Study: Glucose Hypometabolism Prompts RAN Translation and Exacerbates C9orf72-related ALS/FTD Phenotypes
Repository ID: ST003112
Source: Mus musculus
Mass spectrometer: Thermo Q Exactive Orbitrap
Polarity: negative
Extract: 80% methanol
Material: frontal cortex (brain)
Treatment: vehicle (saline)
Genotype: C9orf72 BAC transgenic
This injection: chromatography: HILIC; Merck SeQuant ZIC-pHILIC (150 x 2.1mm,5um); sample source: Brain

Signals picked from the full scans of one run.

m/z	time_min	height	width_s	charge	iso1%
129.032	8.36	8.5e4	11	-	-
279.059	8.36	7.3e4	11	-	-
177.034	8.36	6.9e4	29	-	-
147.066	8.36	5.9e4	15	-	-
292.041	8.36	5.8e4	11	-	-
176.056	8.36	5.3e4	15	-	-
83.025	8.36	4.9e4	115	-	-
143.021	8.36	4.4e4	22	-	-
257.078	8.36	4.3e4	7	-	-
311.062	8.36	4.3e4	7	-	-
368.027	8.36	3.2e4	8	-	-
281.065	8.36	2.7e4	7	-	-
199.170	8.36	2.7e4	16	-	-
384.052	8.36	2.6e4	10	-	-
139.999	8.36	2.5e4	8	-	-
220.995	8.36	2.3e4	12	-	-
153.002	8.36	2.3e4	6	-	-
326.018	8.36	2.2e4	11	-	-
89.003	8.38	2.9e5	7	-	-
319.078	8.38	2.0e5	13	1	22
89.034	8.38	9.6e4	10	-	-
150.002	8.38	4.0e4	116	-	-
271.068	8.38	3.9e4	8	-	-
286.024	8.38	3.3e4	10	-	-
155.071	8.38	2.9e4	119	-	-
187.108	8.38	2.8e4	18	-	-
391.019	8.38	2.7e4	11	-	-
337.014	8.38	2.6e4	15	-	-
199.097	8.38	2.4e4	19	-	-
163.061	8.38	2.4e4	10	-	-
309.015	8.38	2.3e4	6	-	-
374.044	8.38	2.3e4	10	-	-
165.030	8.38	2.2e4	19	-	-
210.038	8.40	2.7e5	15	1	8
151.032	8.40	2.1e5	17	-	-
128.040	8.40	1.6e5	12	-	-
151.031	8.40	1.2e5	21	-	-
128.073	8.40	8.5e4	10	-	-
171.139	8.40	4.4e4	33	-	-
315.032	8.40	3.9e4	13	-	-
303.997	8.40	3.7e4	12	-	-
171.013	8.40	2.5e4	6	-	-
157.025	8.40	2.1e4	16	-	-
381.030	8.40	2.0e4	18	-	-
124.051	8.40	2.0e4	12	-	-
151.020	8.42	1.5e5	17	-	-
321.051	8.42	9.2e4	6	-	-
343.053	8.42	6.7e4	18	-	-
379.977	8.42	4.8e4	12	-	-
154.051	8.42	4.0e4	88	-	-
325.967	8.42	2.9e4	11	-	-
143.046	8.42	2.4e4	19	-	-
135.020	8.42	2.0e4	5	-	-
361.063	8.44	2.6e4	11	-	-
221.024	8.46	4.8e4	10	-	-
149.944	8.46	4.0e4	28	-	-
125.047	8.46	2.9e4	40	-	-
158.989	8.46	2.4e4	24	-	-
254.960	8.46	2.2e4	8	-	-
258.921	8.46	1.9e4	6	-	-
141.061	8.46	1.9e4	21	-	-
307.043	8.48	2.4e5	7	1	11
347.036	8.48	1.7e5	7	1	13
169.087	8.48	5.3e4	38	-	-
250.129	8.48	3.8e4	10	-	-
328.975	8.48	3.2e4	5	-	-
289.140	8.48	2.6e4	6	-	-
139.040	8.48	2.0e4	39	-	-
235.953	8.50	2.1e5	8	-	-
131.010	8.50	9.9e4	7	-	-
302.122	8.50	8.6e4	8	-	-
215.993	8.50	4.9e4	17	-	-
171.020	8.50	4.6e4	13	-	-
339.105	8.50	4.3e4	6	-	-
313.931	8.50	4.1e4	10	-	-
218.139	8.50	3.1e4	10	-	-
196.074	8.50	2.9e4	6	-	-
265.030	8.50	2.7e4	6	-	-
115.051	8.50	2.4e4	22	-	-
129.092	8.50	2.0e4	15	-	-
140.072	8.50	2.0e4	15	-	-
208.028	8.50	2.0e4	15	-	-
272.097	8.50	2.0e4	15	-	-
140.986	8.52	1.5e5	5	-	-
256.059	8.52	1.1e5	10	-	-
372.115	8.52	5.6e4	10	-	-
379.099	8.52	3.5e4	11	-	-
183.027	8.52	3.3e4	7	-	-
236.953	8.52	2.4e4	5	-	-
134.025	8.52	2.4e4	68	-	-
365.036	8.54	7.2e4	18	-	-
189.088	8.54	4.3e4	16	-	-
338.109	8.54	3.0e4	5	-	-
204.124	8.54	2.5e4	9	-	-
349.125	8.56	2.6e5	9	1	15
206.103	8.56	2.5e5	10	1	11
303.054	8.56	5.8e4	5	-	-
361.088	8.56	4.4e4	9	-	-
258.056	8.56	3.9e4	11	-	-
160.061	8.56	3.9e4	16	-	-
224.023	8.56	3.2e4	18	-	-
271.105	8.56	2.9e4	18	-	-
217.119	8.56	2.0e4	5	-	-
263.097	8.58	3.3e5	5	1	9
175.024	8.58	2.6e5	6	-	-
220.082	8.58	1.8e5	7	-	-
280.103	8.58	1.7e5	7	-	-
347.025	8.58	1.3e5	10	1	16
308.098	8.58	1.1e5	7	-	-
169.098	8.58	1.0e5	10	-	-
209.066	8.58	8.7e4	7	-	-
263.041	8.58	7.8e4	7	-	-
252.145	8.58	7.1e4	5	-	-
198.090	8.58	5.5e4	7	-	-
310.114	8.58	5.3e4	6	-	-
225.109	8.58	5.2e4	5	-	-
195.044	8.58	5.2e4	10	-	-
364.052	8.58	4.9e4	7	-	-
266.088	8.58	4.1e4	6	-	-
100.040	8.58	3.7e4	7	-	-
223.082	8.58	3.7e4	9	-	-
250.057	8.58	3.0e4	11	-	-
163.003	8.58	2.9e4	68	-	-
142.014	8.58	2.7e4	61	-	-
100.012	8.58	2.4e4	11	-	-
180.033	8.58	2.4e4	5	-	-
154.062	8.58	2.4e4	12	-	-
185.056	8.58	2.3e4	32	-	-
256.236	8.58	1.9e4	20	-	-
194.103	8.60	3.2e5	7	1	9
144.066	8.60	9.1e4	192	-	-
219.098	8.60	3.5e4	7	-	-
169.062	8.60	3.4e4	12	-	-
269.087	8.60	3.1e4	7	-	-
133.052	8.60	2.2e4	20	-	-
118.014	8.60	2.1e4	19	-	-
140.986	8.62	3.2e5	6	-	-
343.187	8.62	9.9e4	9	-	-
228.083	8.62	4.1e4	7	-	-
253.050	8.62	3.6e4	12	-	-
143.991	8.64	8.2e4	14	-	-
272.062	8.64	5.6e4	12	-	-
354.083	8.64	5.4e4	16	-	-
372.093	8.64	4.2e4	16	-	-
329.171	8.64	3.3e4	10	-	-
249.055	8.64	2.4e4	10	-	-
84.990	8.64	2.4e4	17	-	-
272.026	8.64	2.2e4	11	-	-
425.190	8.64	2.0e4	6	-	-
163.040	8.66	4.1e4	104	-	-
123.989	8.66	2.6e4	10	-	-
291.007	8.66	2.2e4	17	-	-
225.061	8.68	7.3e4	17	-	-
80.975	8.68	6.9e4	21	-	-
82.972	8.68	3.3e4	22	-	-
269.012	8.68	2.5e4	14	-	-
141.985	8.68	2.4e4	20	-	-
242.051	8.70	2.8e5	11	-	-
163.025	8.70	2.8e5	21	1	7
253.031	8.70	2.7e5	14	1	9
146.966	8.70	2.5e5	7	-	-
256.086	8.70	8.2e4	20	-	-
142.975	8.70	7.1e4	24	-	-
236.953	8.70	4.9e4	13	-	-
360.130	8.70	3.7e4	12	-	-
300.020	8.70	3.6e4	18	-	-
160.977	8.70	3.6e4	15	-	-
172.994	8.70	3.5e4	12	-	-
129.975	8.70	2.1e4	9	-	-
251.015	8.70	2.0e4	7	-	-
202.987	8.72	3.1e5	19	1	5
187.010	8.72	1.8e5	20	-	-
188.972	8.72	8.0e4	12	-	-
193.035	8.72	4.3e4	25	-	-
209.004	8.72	3.8e4	20	-	-
265.044	8.72	3.7e4	9	-	-
199.072	8.72	3.6e4	16	-	-
263.999	8.72	2.7e4	13	-	-
231.023	8.72	2.3e4	6	-	-
128.959	8.72	2.1e4	10	-	-
262.069	8.74	1.5e5	14	1	11
313.931	8.74	1.3e5	11	-	-
248.054	8.74	6.4e4	10	-	-
354.031	8.74	5.0e4	13	-	-
383.122	8.74	4.3e4	10	-	-
330.057	8.74	2.5e4	9	-	-
284.051	8.74	2.2e4	8	-	-
118.918	8.76	6.4e4	15	-	-
203.067	8.76	5.1e4	15	-	-
237.950	8.76	3.9e4	13	-	-
344.072	8.76	3.1e4	12	-	-
282.010	8.76	3.1e4	19	-	-
326.110	8.76	2.7e4	25	-	-
201.113	8.76	2.5e4	24	-	-
314.930	8.76	2.4e4	10	-	-
242.079	8.76	2.0e4	9	-	-
117.038	8.76	1.9e4	32	-	-
196.011	8.76	1.9e4	13	-	-
159.077	8.79	3.3e5	11	1	7
219.014	8.79	2.6e5	24	1	7
338.073	8.79	2.2e5	10	1	15
218.963	8.79	9.1e4	19	-	-
217.029	8.79	3.4e4	16	-	-
241.080	8.79	3.2e4	10	-	-
188.010	8.79	2.0e4	14	-	-
126.019	8.81	2.3e5	16	-	-
192.033	8.81	1.2e5	11	-	-
215.033	8.81	1.1e5	15	-	-
225.055	8.81	3.2e4	13	-	-
284.990	8.81	2.9e4	22	-	-
318.046	8.81	2.2e4	6	-	-
141.067	8.81	2.0e4	11	-	-
336.057	8.83	1.0e5	13	-	-
320.011	8.83	6.2e4	13	-	-
128.040	8.83	2.7e4	8	-	-
201.004	8.83	2.6e4	21	-	-
237.025	8.83	2.5e4	24	-	-
268.049	8.83	2.0e4	8	-	-
171.077	8.85	4.8e4	21	-	-
185.012	8.85	3.9e4	8	-	-
242.043	8.85	3.8e4	11	-	-
138.023	8.85	3.5e4	9	-	-
132.066	8.85	2.5e4	11	-	-
292.031	8.85	2.4e4	27	-	-
135.050	8.85	2.1e4	70	-	-
209.989	8.85	2.0e4	14	-	-
365.085	8.87	6.4e4	8	-	-
311.062	8.87	4.9e4	10	-	-
317.995	8.87	4.5e4	11	-	-
343.011	8.87	2.6e4	8	-	-
192.066	8.87	2.1e4	59	-	-
359.038	8.89	3.0e5	9	1	14
175.024	8.89	1.1e5	15	-	-
350.109	8.89	9.6e4	11	-	-
125.900	8.89	8.3e4	42	-	-
110.985	8.89	4.7e4	10	-	-
253.009	8.89	4.0e4	11	-	-
266.015	8.89	2.9e4	13	-	-
335.012	8.89	2.2e4	6	-	-
418.954	8.89	2.0e4	6	-	-
256.236	8.89	1.9e4	6	-	-
202.012	8.91	3.3e5	13	-	-
436.964	8.91	3.0e5	8	1	19
137.035	8.91	2.1e5	14	1	6
267.025	8.91	2.1e5	10	-	-
375.033	8.91	1.5e5	8	-	-
376.064	8.91	1.0e5	9	-	-
349.028	8.91	7.5e4	11	-	-
393.032	8.91	7.5e4	8	-	-
157.014	8.91	6.1e4	11	-	-
371.051	8.91	5.8e4	6	-	-
395.046	8.91	4.7e4	11	-	-
514.941	8.91	3.9e4	6	-	-
390.981	8.91	3.6e4	18	-	-
323.064	8.91	3.2e4	5	-	-
423.054	8.91	2.5e4	6	-	-
182.057	8.91	2.3e4	9	-	-
431.031	8.91	2.3e4	9	-	-
168.078	8.93	6.1e4	13	-	-
288.996	8.93	3.8e4	22	-	-
375.069	8.93	2.4e4	6	-	-
193.024	8.93	2.3e4	16	-	-
251.041	8.93	2.2e4	14	-	-
173.093	8.95	2.6e5	11	1	9
132.868	8.95	5.9e4	20	-	-
190.007	8.95	2.8e4	15	-	-
255.096	8.95	2.2e4	14	-	-
367.100	8.98	6.3e4	10	-	-
158.046	8.98	3.8e4	67	-	-
381.067	8.98	2.7e4	9	-	-
345.014	8.98	2.5e4	18	-	-
176.002	8.98	2.3e4	13	-	-
313.114	8.98	2.3e4	8	-	-
213.026	8.98	2.3e4	24	-	-
138.031	8.98	2.2e4	60	-	-
168.066	8.98	1.9e4	49	-	-
329.018	9.00	1.8e5	10	1	12
173.082	9.00	4.0e4	27	-	-
227.201	9.00	2.0e4	15	-	-
89.047	9.02	1.1e5	14	-	-
125.900	9.02	6.5e4	8	-	-
363.023	9.02	5.0e4	17	-	-
123.902	9.04	2.1e5	68	-	-
125.028	9.04	1.1e5	6	-	-
315.039	9.04	7.9e4	10	-	-
219.045	9.04	4.1e4	17	-	-
244.067	9.04	3.9e4	11	-	-
321.043	9.04	2.3e4	14	-	-
161.035	9.04	2.2e4	46	-	-
103.957	9.04	2.0e4	37	-	-
135.971	9.06	2.3e5	178	-	-
299.955	9.06	1.9e5	15	-	-
300.953	9.06	1.8e5	15	-	-
378.929	9.06	1.0e5	17	-	-
454.911	9.06	1.0e5	18	1	30
202.968	9.06	8.5e4	15	-	-
106.981	9.06	6.5e4	13	-	-
285.045	9.06	3.6e4	13	-	-
134.865	9.06	2.9e4	29	-	-
170.833	9.06	2.9e4	22	-	-
168.836	9.06	2.2e4	18	-	-
172.830	9.06	2.1e4	12	-	-
180.030	9.06	2.0e4	43	-	-
307.070	9.08	2.9e5	12	1	9
125.991	9.08	2.4e5	14	-	-
315.003	9.08	2.0e5	13	-	-
217.048	9.08	1.3e5	17	-	-
283.035	9.08	7.6e4	10	-	-
272.972	9.08	7.3e4	9	-	-
79.957	9.08	6.9e4	15	-	-
109.029	9.08	2.5e4	47	-	-
152.071	9.08	2.1e4	64	-	-
138.056	9.08	2.1e4	59	-	-
206.994	9.10	1.1e5	13	-	-
89.002	9.10	8.3e4	20	-	-
358.923	9.10	3.7e4	18	-	-
201.088	9.10	2.5e4	13	-	-
377.933	9.12	1.2e5	17	-	-
125.900	9.12	6.1e4	9	-	-
239.039	9.12	5.2e4	14	-	-
300.961	9.12	4.0e4	14	-	-
167.035	9.12	3.5e4	60	-	-
132.982	9.12	3.1e4	22	-	-
141.022	9.12	2.7e4	31	-	-
383.114	9.15	2.0e5	14	1	18
124.987	9.15	1.1e5	6	-	-
335.065	9.15	8.6e4	14	-	-
316.034	9.15	7.2e4	17	-	-
108.996	9.15	5.4e4	12	-	-
301.023	9.15	3.1e4	13	-	-
465.117	9.15	2.4e4	8	-	-
212.835	9.15	2.4e4	37	-	-
406.902	9.15	2.4e4	24	-	-
387.026	9.15	2.3e4	22	-	-
456.908	9.15	2.2e4	17	-	-
141.055	9.15	2.1e4	65	-	-
124.954	9.17	9.9e4	15	-	-
127.076	9.17	5.1e4	15	-	-
114.031	9.17	3.6e4	19	-	-
214.832	9.17	2.7e4	34	-	-
365.075	9.19	1.6e5	17	1	14
258.921	9.19	2.9e4	44	-	-
173.056	9.21	3.3e5	13	1	7
122.025	9.21	1.5e5	28	-	-
89.027	9.21	1.1e5	18	-	-
119.039	9.21	3.4e4	14	-	-
292.049	9.21	3.3e4	8	-	-
128.040	9.21	2.8e4	18	-	-
363.093	9.21	2.5e4	10	-	-
256.236	9.21	2.4e4	40	-	-
126.056	9.21	2.3e4	75	-	-
340.924	9.23	4.2e4	24	-	-
246.981	9.23	3.6e4	36	-	-
157.025	9.23	2.5e4	35	-	-
319.096	9.23	2.3e4	5	-	-
135.031	9.25	6.5e4	20	-	-
125.900	9.25	5.1e4	5	-	-
245.043	9.25	4.0e4	14	-	-
141.022	9.25	2.7e4	13	-	-
138.987	9.25	2.6e4	86	-	-
305.023	9.27	5.5e4	29	-	-
336.898	9.27	5.1e4	23	-	-
254.961	9.27	4.2e4	14	-	-
288.909	9.27	4.1e4	15	-	-
158.910	9.27	4.0e4	41	-	-
276.931	9.27	3.6e4	41	-	-
203.023	9.27	3.6e4	26	-	-
234.976	9.27	3.6e4	34	-	-
243.027	9.27	3.4e4	20	-	-
264.087	9.27	3.2e4	10	-	-
141.011	9.27	2.7e4	44	-	-
263.012	9.27	2.7e4	33	-	-
232.924	9.30	2.0e5	15	-	-
286.912	9.30	1.0e5	14	-	-
267.072	9.30	9.3e4	18	-	-
381.031	9.30	8.7e4	14	-	-
364.984	9.30	6.9e4	13	-	-
310.902	9.30	5.3e4	13	-	-
205.083	9.30	5.2e4	18	-	-
116.928	9.30	4.6e4	32	-	-
272.883	9.30	4.5e4	18	-	-
328.964	9.30	3.9e4	13	-	-
217.836	9.30	3.5e4	16	-	-
233.924	9.30	3.1e4	18	-	-
352.104	9.30	2.8e4	33	-	-
141.012	9.30	2.2e4	24	-	-
234.921	9.30	2.1e4	10	-	-
259.129	9.30	2.1e4	12	-	-
129.092	9.30	1.9e4	22	-	-
194.906	9.32	1.9e5	20	-	-
210.931	9.32	1.6e5	18	-	-
174.954	9.32	1.1e5	39	-	-
215.837	9.32	7.6e4	15	-	-
233.978	9.32	5.4e4	20	-	-
442.962	9.32	5.4e4	12	-	-
209.934	9.32	4.8e4	13	-	-
382.995	9.32	3.5e4	12	-	-
362.969	9.32	3.2e4	10	-	-
150.019	9.32	3.0e4	60	-	-
250.986	9.32	2.7e4	17	-	-
